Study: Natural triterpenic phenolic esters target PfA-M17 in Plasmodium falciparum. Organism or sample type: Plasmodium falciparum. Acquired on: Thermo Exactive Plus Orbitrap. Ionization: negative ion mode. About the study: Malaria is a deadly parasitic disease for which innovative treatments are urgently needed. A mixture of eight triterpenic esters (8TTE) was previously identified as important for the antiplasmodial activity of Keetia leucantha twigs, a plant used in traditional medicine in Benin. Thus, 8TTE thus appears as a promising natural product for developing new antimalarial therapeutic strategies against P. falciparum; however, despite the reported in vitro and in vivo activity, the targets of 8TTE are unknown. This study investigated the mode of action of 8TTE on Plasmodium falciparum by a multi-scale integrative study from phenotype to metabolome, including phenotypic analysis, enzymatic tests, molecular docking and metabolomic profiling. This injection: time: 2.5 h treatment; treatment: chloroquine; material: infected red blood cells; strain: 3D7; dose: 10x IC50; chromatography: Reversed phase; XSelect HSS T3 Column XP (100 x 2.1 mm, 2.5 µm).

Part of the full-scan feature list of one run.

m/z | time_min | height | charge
526.386 | 20.10 | 9.4e5 | 1
344.199 | 20.10 | 8.2e5 | -
386.302 | 20.10 | 7.3e5 | -
386.291 | 20.10 | 7.3e5 | -
253.192 | 20.10 | 6.9e5 | -
350.281 | 20.10 | 5.8e5 | -
554.526 | 20.11 | 1.4e6 | 1
334.286 | 20.11 | 5.4e5 | -
493.328 | 20.12 | 7.7e5 | -
358.260 | 20.13 | 2.9e6 | 1
302.233 | 20.13 | 2.5e6 | 1
372.286 | 20.13 | 1.2e6 | 1
479.385 | 20.14 | 1.8e6 | 1
339.301 | 20.14 | 8.6e5 | -
365.280 | 20.14 | 2.9e6 | 1
264.197 | 20.14 | 1.5e6 | 1
373.262 | 20.14 | 1.2e6 | 1
592.432 | 20.14 | 7.7e5 | 1
584.464 | 20.14 | 5.9e5 | -
361.270 | 20.15 | 3.4e6 | 1
461.302 | 20.15 | 1.2e6 | 1
650.511 | 20.15 | 7.6e5 | 1
569.453 | 20.15 | 5.8e5 | -
636.495 | 20.15 | 5.6e5 | -
292.192 | 20.16 | 4.1e6 | 1
401.257 | 20.16 | 3.3e6 | 1
430.328 | 20.16 | 8.3e5 | -
398.218 | 20.16 | 5.3e5 | -
337.226 | 20.16 | 5.3e5 | -
387.242 | 20.17 | 3.0e6 | -
320.200 | 20.17 | 2.2e6 | 1
338.270 | 20.17 | 1.5e6 | 1
465.297 | 20.17 | 1.2e6 | 1
373.234 | 20.17 | 1.2e6 | -
347.234 | 20.18 | 1.4e6 | 1
391.273 | 20.18 | 1.3e6 | 1
346.239 | 20.18 | 1.2e6 | -
296.223 | 20.19 | 1.8e6 | 1
567.437 | 20.19 | 1.3e6 | 1
433.345 | 20.19 | 7.7e5 | -
654.542 | 20.19 | 7.6e5 | 1
251.176 | 20.19 | 6.0e5 | -
453.297 | 20.20 | 1.9e6 | 1
378.265 | 20.20 | 1.4e6 | 1
355.296 | 20.20 | 9.0e5 | -
460.331 | 20.20 | 7.4e5 | -
318.184 | 20.21 | 5.5e6 | 1
393.276 | 20.21 | 5.0e6 | 1
371.291 | 20.21 | 4.4e6 | 1
509.359 | 20.21 | 1.9e6 | 1
484.375 | 20.21 | 1.3e6 | 1
313.213 | 20.21 | 1.2e6 | 1
562.422 | 20.21 | 1.1e6 | 1
367.212 | 20.21 | 8.2e5 | -
391.260 | 20.21 | 6.6e5 | -
312.182 | 20.21 | 6.6e5 | -
341.225 | 20.21 | 5.8e5 | -
448.306 | 20.22 | 1.8e6 | 1
482.359 | 20.22 | 7.1e5 | -
370.271 | 20.22 | 5.4e5 | -
398.291 | 20.23 | 8.8e5 | -
270.207 | 20.24 | 4.6e6 | 1
429.296 | 20.24 | 3.8e6 | 1
465.369 | 20.24 | 3.0e6 | 1
405.252 | 20.24 | 2.4e6 | 1
380.244 | 20.24 | 2.1e6 | 1
405.275 | 20.24 | 1.6e6 | 1
455.312 | 20.24 | 1.4e6 | 1
330.264 | 20.24 | 7.3e5 | -
553.422 | 20.24 | 6.1e5 | -
398.254 | 20.25 | 3.7e6 | -
401.302 | 20.25 | 2.6e6 | 1
412.270 | 20.25 | 1.9e6 | 1
515.333 | 20.25 | 7.3e5 | -
447.323 | 20.25 | 6.1e5 | -
277.228 | 20.25 | 6.0e5 | -
596.427 | 20.25 | 5.5e5 | -
546.427 | 20.25 | 5.5e5 | -
408.275 | 20.26 | 2.6e6 | 1
288.218 | 20.26 | 1.9e6 | 1
537.427 | 20.26 | 9.1e5 | 1
497.323 | 20.26 | 6.7e5 | -
551.443 | 20.26 | 5.5e5 | -
371.255 | 20.27 | 2.4e6 | 1
533.432 | 20.27 | 1.5e6 | 1
493.364 | 20.27 | 8.4e5 | 1
431.291 | 20.27 | 8.1e5 | -
252.160 | 20.27 | 7.9e5 | -
444.307 | 20.27 | 5.9e5 | -
354.265 | 20.28 | 4.4e6 | 1
302.189 | 20.28 | 3.7e6 | 1
309.254 | 20.28 | 3.4e6 | 1
473.278 | 20.28 | 1.7e6 | 1
416.265 | 20.28 | 1.7e6 | 1
437.302 | 20.28 | 1.6e6 | -
310.239 | 20.28 | 1.3e6 | 1
353.317 | 20.28 | 9.7e5 | -
362.253 | 20.28 | 5.7e5 | -
491.289 | 20.28 | 5.7e5 | -
378.337 | 20.28 | 5.3e5 | -
345.231 | 20.29 | 3.1e6 | 1
335.210 | 20.29 | 2.8e6 | 1
481.401 | 20.29 | 2.1e6 | 1
469.328 | 20.29 | 1.7e6 | 1
414.313 | 20.29 | 9.2e5 | -
463.317 | 20.29 | 3.5e6 | 1
350.233 | 20.29 | 3.4e6 | 1
439.273 | 20.29 | 1.1e6 | 1
377.257 | 20.29 | 5.8e5 | -
401.265 | 20.31 | 9.4e5 | -
335.234 | 20.32 | 5.3e6 | 1
619.435 | 20.32 | 3.5e6 | 1
326.306 | 20.32 | 2.7e6 | -
387.286 | 20.32 | 2.1e6 | 1
441.333 | 20.32 | 1.6e6 | 1
334.238 | 20.32 | 1.5e6 | -
329.244 | 20.32 | 1.2e6 | -
455.421 | 20.32 | 6.9e5 | 1
263.165 | 20.33 | 2.6e6 | 1
568.542 | 20.33 | 1.1e6 | 1
410.302 | 20.33 | 7.8e5 | 1
433.247 | 20.34 | 1.2e6 | 1
399.258 | 20.34 | 8.1e5 | -
443.385 | 20.35 | 7.4e5 | 1
435.286 | 20.37 | 2.4e6 | 1
385.307 | 20.37 | 1.6e6 | 1
466.364 | 20.37 | 1.5e6 | 1
333.231 | 20.38 | 4.2e6 | -
297.254 | 20.38 | 4.1e6 | 1
434.291 | 20.38 | 6.8e5 | -
333.227 | 20.38 | 6.1e5 | -
340.213 | 20.39 | 2.0e6 | 1
335.229 | 20.39 | 1.5e6 | 1
461.302 | 20.39 | 1.4e6 | 1
479.312 | 20.39 | 8.9e5 | 1
368.199 | 20.39 | 7.9e5 | -
297.153 | 20.39 | 7.5e5 | -
420.275 | 20.39 | 5.4e5 | -
375.242 | 20.40 | 1.9e6 | 1
465.297 | 20.40 | 1.6e6 | 1
279.244 | 20.40 | 8.2e5 | -
407.280 | 20.40 | 7.7e5 | -
262.181 | 20.42 | 3.6e6 | 1
437.338 | 20.42 | 2.6e6 | 1
308.223 | 20.42 | 1.3e6 | 1
364.260 | 20.42 | 5.8e5 | -
288.218 | 20.43 | 1.0e6 | -
610.479 | 20.43 | 6.1e5 | 1
640.490 | 20.43 | 5.8e5 | -
414.333 | 20.43 | 2.6e6 | 1
390.289 | 20.43 | 9.1e5 | -
354.312 | 20.43 | 7.9e5 | 1
570.448 | 20.43 | 7.4e5 | 1
624.495 | 20.43 | 6.8e5 | 1
469.437 | 20.43 | 6.3e5 | 1
265.181 | 20.43 | 6.0e5 | -
332.224 | 20.44 | 3.9e6 | -
376.232 | 20.44 | 2.4e6 | 1
375.235 | 20.44 | 1.2e6 | -
400.270 | 20.44 | 7.4e5 | -
331.228 | 20.45 | 6.3e5 | -
347.234 | 20.46 | 9.6e5 | 1
343.296 | 20.47 | 3.4e6 | 1
331.260 | 20.47 | 9.0e5 | -
368.244 | 20.48 | 2.9e6 | 1
397.307 | 20.49 | 3.7e6 | 1
267.208 | 20.49 | 3.6e6 | 1
407.291 | 20.49 | 2.5e6 | 1
250.181 | 20.49 | 1.5e6 | 1
336.254 | 20.49 | 9.8e5 | 1
323.270 | 20.49 | 6.5e5 | -
425.338 | 20.50 | 3.3e6 | 1
373.262 | 20.50 | 1.3e6 | 1
467.312 | 20.50 | 1.2e6 | 1
393.349 | 20.50 | 1.1e6 | 1
422.291 | 20.50 | 9.9e5 | 1
371.328 | 20.50 | 9.4e5 | 1
447.307 | 20.50 | 6.7e5 | -
457.290 | 20.50 | 5.7e5 | -
340.249 | 20.51 | 4.1e6 | 1
375.265 | 20.51 | 2.7e6 | 1
414.297 | 20.51 | 2.1e6 | 1
427.236 | 20.51 | 6.7e5 | -
428.265 | 20.51 | 6.4e5 | -
320.200 | 20.51 | 6.1e5 | -
365.281 | 20.52 | 2.7e6 | 1
401.257 | 20.52 | 1.0e6 | -
354.265 | 20.53 | 5.4e6 | 1
320.223 | 20.53 | 1.8e6 | 1
676.162 | 20.53 | 1.1e6 | 1
321.218 | 20.53 | 6.0e5 | -
298.238 | 20.54 | 1.4e6 | 1
471.380 | 20.54 | 1.0e6 | -
346.202 | 20.54 | 7.5e5 | -
535.375 | 20.55 | 6.1e5 | -
302.233 | 20.56 | 3.6e6 | 1
523.375 | 20.57 | 4.1e6 | 1
455.385 | 20.57 | 3.0e6 | 1
307.239 | 20.57 | 1.1e6 | 1
389.281 | 20.57 | 7.6e5 | 1
477.333 | 20.58 | 8.5e5 | 1
346.260 | 20.58 | 4.3e6 | 1
279.233 | 20.58 | 1.2e6 | 1
349.249 | 20.59 | 2.6e6 | 1
416.265 | 20.59 | 1.3e6 | 1
309.174 | 20.60 | 1.1e6 | -
254.249 | 20.60 | 9.2e5 | -
269.212 | 20.60 | 9.1e5 | 1
366.265 | 20.60 | 7.7e5 | -
454.329 | 20.60 | 7.7e5 | 1
374.255 | 20.60 | 5.9e5 | -
410.291 | 20.60 | 5.4e5 | -
491.349 | 20.60 | 5.3e5 | 1
419.292 | 20.61 | 1.9e6 | 1
463.300 | 20.61 | 5.7e5 | 1
331.239 | 20.61 | 5.3e5 | -
316.249 | 20.62 | 7.2e5 | -
385.343 | 20.63 | 3.5e6 | 1
370.260 | 20.63 | 2.4e6 | 1
403.237 | 20.63 | 9.1e5 | 1
406.236 | 20.63 | 8.0e5 | -
511.375 | 20.63 | 5.6e5 | 1
427.281 | 20.64 | 5.0e6 | 1
481.401 | 20.64 | 2.6e6 | 1
389.257 | 20.64 | 2.3e6 | 1
383.291 | 20.64 | 2.3e6 | 1
476.385 | 20.64 | 1.2e6 | 1
252.160 | 20.64 | 1.1e6 | 1
447.360 | 20.64 | 8.0e5 | 1
483.343 | 20.65 | 5.1e6 | 1
449.302 | 20.65 | 1.6e6 | -
443.312 | 20.66 | 7.3e5 | 1
321.218 | 20.66 | 6.0e5 | -
415.317 | 20.67 | 3.7e6 | 1
348.254 | 20.67 | 2.4e6 | 1
355.296 | 20.67 | 1.8e6 | 1
452.385 | 20.67 | 1.5e6 | 1
321.254 | 20.67 | 7.4e5 | -
310.239 | 20.67 | 6.7e5 | -
526.458 | 20.67 | 5.9e5 | 1
325.286 | 20.68 | 2.6e6 | 1
391.273 | 20.68 | 1.1e6 | 1
413.338 | 20.68 | 1.0e6 | 1
445.307 | 20.68 | 8.6e5 | 1
361.263 | 20.69 | 3.4e6 | 1
353.317 | 20.69 | 1.2e6 | 1
388.226 | 20.69 | 9.1e5 | 1
440.301 | 20.69 | 6.2e5 | -
284.223 | 20.70 | 5.4e6 | 1
386.291 | 20.70 | 4.3e6 | 1
302.233 | 20.71 | 2.1e6 | 1
455.421 | 20.71 | 2.0e6 | 1
311.168 | 20.71 | 1.3e6 | 1
465.333 | 20.72 | 1.9e6 | 1
379.296 | 20.73 | 8.8e5 | -
357.239 | 20.73 | 2.0e6 | 1
277.181 | 20.73 | 6.8e5 | -
523.375 | 20.74 | 4.9e6 | 1
353.200 | 20.74 | 6.2e5 | -
354.265 | 20.75 | 2.3e6 | -
379.260 | 20.75 | 1.2e6 | 1
439.281 | 20.75 | 1.1e6 | 1
271.228 | 20.75 | 9.1e5 | -
399.322 | 20.76 | 4.5e6 | 1
459.299 | 20.76 | 1.1e6 | 1
466.364 | 20.76 | 1.1e6 | 1
421.380 | 20.76 | 6.8e5 | 1
262.181 | 20.77 | 2.2e6 | 1
256.192 | 20.77 | 1.5e6 | 1
451.354 | 20.77 | 6.7e5 | 1
596.573 | 20.79 | 7.5e5 | 1
439.317 | 20.80 | 3.6e6 | 1
449.302 | 20.80 | 2.4e6 | 1
453.369 | 20.80 | 1.4e6 | 1
447.307 | 20.80 | 1.3e6 | -
373.307 | 20.80 | 1.0e6 | -
321.231 | 20.80 | 9.5e5 | -
788.522 | 20.80 | 7.8e5 | 1
493.364 | 20.80 | 7.5e5 | 1
473.323 | 20.80 | 6.8e5 | -
835.533 | 20.80 | 5.9e5 | 1
428.349 | 20.81 | 5.2e6 | 1
404.305 | 20.81 | 1.3e6 | -
403.296 | 20.81 | 1.1e6 | -
716.523 | 20.81 | 6.3e5 | 1
368.328 | 20.82 | 5.8e5 | -
415.354 | 20.82 | 5.8e5 | -
322.239 | 20.83 | 1.2e6 | 1
413.375 | 20.83 | 8.5e5 | 1
380.281 | 20.83 | 7.6e5 | 1
389.291 | 20.83 | 6.9e5 | -
269.223 | 20.84 | 5.1e6 | 1
397.307 | 20.84 | 3.1e6 | 1
352.249 | 20.84 | 2.1e6 | 1
264.197 | 20.85 | 1.4e6 | 1
455.349 | 20.85 | 1.3e6 | 1
373.262 | 20.85 | 1.1e6 | 1
414.286 | 20.85 | 8.3e5 | 1
359.255 | 20.86 | 4.5e6 | 1
481.328 | 20.86 | 2.7e6 | 1
445.307 | 20.86 | 1.4e6 | 1
457.284 | 20.86 | 7.4e5 | 1
492.405 | 20.87 | 5.3e5 | -
390.265 | 20.88 | 1.8e6 | 1
412.270 | 20.88 | 4.1e6 | 1
404.268 | 20.88 | 2.1e6 | 1
469.328 | 20.88 | 1.7e6 | 1
456.344 | 20.88 | 7.6e5 | 1
470.368 | 20.88 | 6.0e5 | -
458.315 | 20.88 | 5.4e5 | -
451.317 | 20.89 | 1.6e6 | 1
407.328 | 20.90 | 1.9e6 | 1
453.333 | 20.91 | 2.8e6 | 1
482.360 | 20.92 | 7.6e5 | 1
363.242 | 20.92 | 6.5e5 | -
363.265 | 20.92 | 5.7e5 | 1
357.312 | 20.93 | 1.8e6 | 1
443.304 | 20.93 | 1.7e6 | 1
417.333 | 20.93 | 9.6e5 | 1
345.247 | 20.93 | 7.8e5 | -
342.265 | 20.94 | 2.6e6 | 1
429.333 | 20.95 | 2.8e6 | 1
443.385 | 20.95 | 2.2e6 | 1
430.281 | 20.96 | 2.7e6 | 1
258.207 | 20.96 | 1.9e6 | 1
483.380 | 20.96 | 1.3e6 | 1
779.626 | 20.96 | 7.0e5 | 1
477.316 | 20.97 | 2.4e6 | 1
432.384 | 20.97 | 2.0e6 | 1
407.268 | 20.97 | 1.7e6 | 1
432.312 | 20.97 | 1.4e6 | 1
476.319 | 20.97 | 1.0e6 | -
431.312 | 20.97 | 5.6e5 | -
713.579 | 20.98 | 2.9e6 | 1
743.590 | 20.98 | 1.4e6 | 1
786.528 | 20.98 | 1.2e6 | 1
435.286 | 20.98 | 9.1e5 | 1
334.239 | 20.99 | 3.2e6 | 1
357.276 | 20.99 | 1.6e6 | 1
250.145 | 20.99 | 6.1e5 | -
262.181 | 20.99 | 6.0e5 | -
341.281 | 21.00 | 5.1e6 | 1
343.260 | 21.00 | 2.5e6 | 1
656.522 | 21.00 | 1.6e6 | 1
568.432 | 21.00 | 1.1e6 | 1
376.262 | 21.00 | 1.0e6 | 1
626.511 | 21.01 | 4.1e6 | 1
346.240 | 21.01 | 3.7e6 | 1
390.248 | 21.01 | 2.6e6 | -
389.251 | 21.01 | 1.3e6 | 1
569.453 | 21.01 | 6.5e5 | 1
325.184 | 21.02 | 1.5e6 | 1
499.375 | 21.02 | 7.2e5 | 1
269.223 | 21.04 | 1.4e6 | 1
399.303 | 21.04 | 6.7e5 | -
461.323 | 21.04 | 6.7e5 | 1
512.443 | 21.04 | 6.1e5 | 1
417.322 | 21.04 | 5.6e5 | -
414.333 | 21.05 | 5.4e5 | -
399.359 | 21.06 | 1.3e6 | 1
324.254 | 21.06 | 6.7e5 | 1
465.333 | 21.07 | 5.4e6 | 1
401.338 | 21.07 | 8.2e5 | 1
468.333 | 21.07 | 8.0e5 | 1
496.375 | 21.07 | 5.4e5 | 1
343.296 | 21.08 | 1.4e6 | 1
451.354 | 21.08 | 7.4e5 | -
369.312 | 21.10 | 5.8e5 | 1
373.263 | 21.11 | 2.2e6 | -
374.266 | 21.11 | 1.0e6 | -
528.474 | 21.11 | 7.2e5 | 1
448.307 | 21.11 | 5.7e5 | 1
387.323 | 21.12 | 7.4e5 | -
334.239 | 21.13 | 3.0e6 | 1
336.254 | 21.14 | 1.2e6 | 1
367.296 | 21.14 | 1.1e6 | 1
621.532 | 21.14 | 8.2e5 | 1
355.296 | 21.15 | 3.9e6 | 1
567.485 | 21.15 | 2.0e6 | 1
344.260 | 21.15 | 1.5e6 | 1
425.338 | 21.15 | 8.7e5 | 1
697.620 | 21.15 | 6.8e5 | 1
457.364 | 21.15 | 5.9e5 | 1
625.526 | 21.15 | 5.6e5 | 1
399.322 | 21.16 | 2.4e6 | 1
475.392 | 21.16 | 2.1e6 | 1
389.264 | 21.16 | 1.2e6 | 1
639.542 | 21.16 | 8.1e5 | 1
443.349 | 21.16 | 6.7e5 | 1
388.267 | 21.16 | 6.2e5 | -
519.399 | 21.16 | 5.5e5 | -
384.275 | 21.17 | 2.6e6 | 1
428.349 | 21.17 | 1.5e6 | 1
319.215 | 21.17 | 6.0e5 | -
425.302 | 21.18 | 4.7e6 | 1
469.364 | 21.18 | 3.8e6 | 1
365.281 | 21.18 | 1.7e6 | 1
468.380 | 21.18 | 6.8e5 | 1
369.276 | 21.20 | 2.5e6 | 1
429.296 | 21.20 | 1.7e6 | 1
